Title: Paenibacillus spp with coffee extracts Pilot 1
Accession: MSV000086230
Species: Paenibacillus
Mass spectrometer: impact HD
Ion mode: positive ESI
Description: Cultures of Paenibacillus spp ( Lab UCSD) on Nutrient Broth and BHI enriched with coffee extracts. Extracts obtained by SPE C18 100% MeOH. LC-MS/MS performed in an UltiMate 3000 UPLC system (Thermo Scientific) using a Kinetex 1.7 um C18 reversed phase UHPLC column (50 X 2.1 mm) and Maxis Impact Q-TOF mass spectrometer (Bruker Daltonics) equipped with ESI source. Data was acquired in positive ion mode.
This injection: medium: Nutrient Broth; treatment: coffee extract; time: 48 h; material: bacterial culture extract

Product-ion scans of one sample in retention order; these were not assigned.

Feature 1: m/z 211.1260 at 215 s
70.0324 <44>
83.0284 <15>
93.0153 <17>
95.0322 <7>
98.0306 <34>
99.0355 <6>
110.0432 <100>
113.0426 <6>
119.0575 <6>
121.0426 <6>
123.0551 <6>
130.0373 <5>
133.0494 <6>
133.0746 <7>
135.0639 <6>
137.0449 <9>
138.1028 <37>
147.0666 <6>
151.0887 <36>
153.0469 <12>
154.0515 <34>
155.1304 <10>
156.0568 <10>
162.0827 <9>
167.0338 <6>
183.1282 <9>
198.0662 <6>
211.1264 <38>

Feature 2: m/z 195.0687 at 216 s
83.0290 <9>
109.0125 <4>
110.0436 <25>
111.0648 <3>
123.0165 <16>
138.0419 <100>
139.0445 <3>
151.0638 <4>
195.0685 <28>

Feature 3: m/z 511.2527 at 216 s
70.0316 <8>
86.0661 <3>
110.0437 <5>
120.0547 <6>
129.0763 <5>
130.0398 <17>
136.0517 <4>
183.1284 <5>
227.1018 <100>
228.1055 <18>
229.1383 <8>
255.0983 <82>
256.1012 <20>
283.0953 <15>

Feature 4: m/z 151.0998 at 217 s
80.0191 <8>
93.0149 <4>
94.0222 <5>
107.0322 <28>
108.0403 <100>
109.0479 <39>
115.0290 <5>
121.0486 <8>
135.0668 <6>
136.0745 <15>
151.0991 <16>

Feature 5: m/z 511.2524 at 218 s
70.0320 <6>
84.0493 <4>
86.0656 <6>
110.0439 <7>
116.0447 <6>
120.0536 <6>
129.0772 <8>
130.0397 <15>
136.0509 <4>
155.0620 <3>
156.0554 <4>
183.1290 <5>
211.1272 <4>
217.1167 <3>
226.1389 <3>
227.1015 <100>
228.1046 <20>
229.1392 <14>
255.0982 <75>
256.1014 <16>
283.0946 <15>
284.0980 <3>

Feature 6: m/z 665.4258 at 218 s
70.0317 <16>
86.0656 <100>
110.0430 <11>
116.0432 <22>
120.0535 <13>
129.0770 <15>
136.0515 <11>
166.1011 <10>
183.1291 <54>
184.1318 <11>
185.1444 <10>
199.1615 <20>
211.1263 <64>
215.1215 <21>
227.1601 <13>
229.1387 <60>
310.2015 <33>
324.2163 <15>
326.1987 <14>
338.1979 <94>
339.2006 <21>
342.2283 <47>
343.2346 <11>
423.2891 <47>
424.2932 <19>
451.2856 <77>
452.2892 <29>
550.3560 <16>

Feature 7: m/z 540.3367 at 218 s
70.0313 <24>
84.0140 <8>
84.0497 <16>
86.0659 <100>
87.0693 <11>
110.0426 <28>
115.0593 <11>
116.0447 <10>
120.0539 <42>
127.0605 <9>
129.0775 <21>
136.0511 <13>
155.0574 <12>
156.0560 <13>
159.0688 <24>
170.0379 <9>
175.0963 <12>
183.1281 <20>
195.0668 <14>
197.1098 <16>
199.1617 <20>
211.1278 <21>
226.1022 <11>
227.0936 <11>
229.1376 <14>
244.1164 <8>
245.1700 <32>
296.1488 <18>

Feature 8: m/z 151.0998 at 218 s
79.0220 <8>
80.0188 <11>
82.0340 <7>
93.0139 <5>
94.0225 <5>
94.0384 <6>
95.0304 <5>
107.0334 <41>
108.0405 <100>
109.0473 <45>
121.0490 <16>
135.0662 <9>
136.0749 <17>
151.1005 <30>

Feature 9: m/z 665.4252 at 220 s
70.0322 <41>
86.0656 <59>
110.0427 <19>
116.0432 <27>
120.0540 <29>
129.0765 <34>
136.0516 <28>
156.0533 <19>
159.0700 <15>
166.1016 <26>
183.1296 <100>
184.1328 <16>
194.0985 <17>
211.1266 <94>
212.1307 <16>
215.1215 <17>
229.1383 <97>
230.1419 <15>
244.1138 <21>
245.1135 <16>
310.2023 <21>
326.2010 <16>
338.1974 <60>
339.2005 <15>
342.2283 <74>
423.2888 <28>
451.2876 <43>
452.2898 <17>

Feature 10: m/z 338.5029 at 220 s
70.0321 <19>
84.0122 <8>
84.0492 <26>
110.0440 <100>
111.0273 <7>
120.0546 <32>
125.0443 <7>
129.0775 <32>
130.0597 <11>
145.0777 <9>
147.0894 <31>
150.0702 <11>
155.0716 <10>
156.0575 <9>
175.0821 <10>
179.0970 <38>
181.1131 <10>
185.0530 <9>
207.0958 <30>
208.0985 <8>
209.1107 <10>
217.1148 <9>
226.1386 <13>
244.1506 <52>
245.1120 <11>
248.1346 <11>
266.1474 <8>
336.1160 <8>

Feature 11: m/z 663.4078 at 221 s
70.0318 <12>
86.0653 <4>
120.0547 <3>
183.1295 <22>
197.1099 <4>
211.1267 <9>
229.1383 <100>
230.1414 <16>
239.1241 <6>
322.1659 <29>
323.1682 <5>
342.2308 <3>
407.2563 <4>
435.2545 <4>
439.2855 <4>

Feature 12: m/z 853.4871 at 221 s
70.0315 <9>
136.0516 <4>
183.1293 <100>
184.1332 <11>
211.1266 <39>
217.1166 <12>
229.1395 <13>
231.1534 <12>
266.1005 <39>
267.1032 <5>
324.2172 <20>
325.2228 <5>
385.1795 <81>
386.1833 <15>
413.1759 <88>
414.1779 <21>
441.3027 <37>
442.3052 <10>
482.2366 <9>
510.2299 <38>
511.2335 <12>
595.3233 <47>
596.3252 <14>
623.3181 <47>
624.3197 <20>
625.3279 <4>
736.4035 <11>
737.4099 <5>
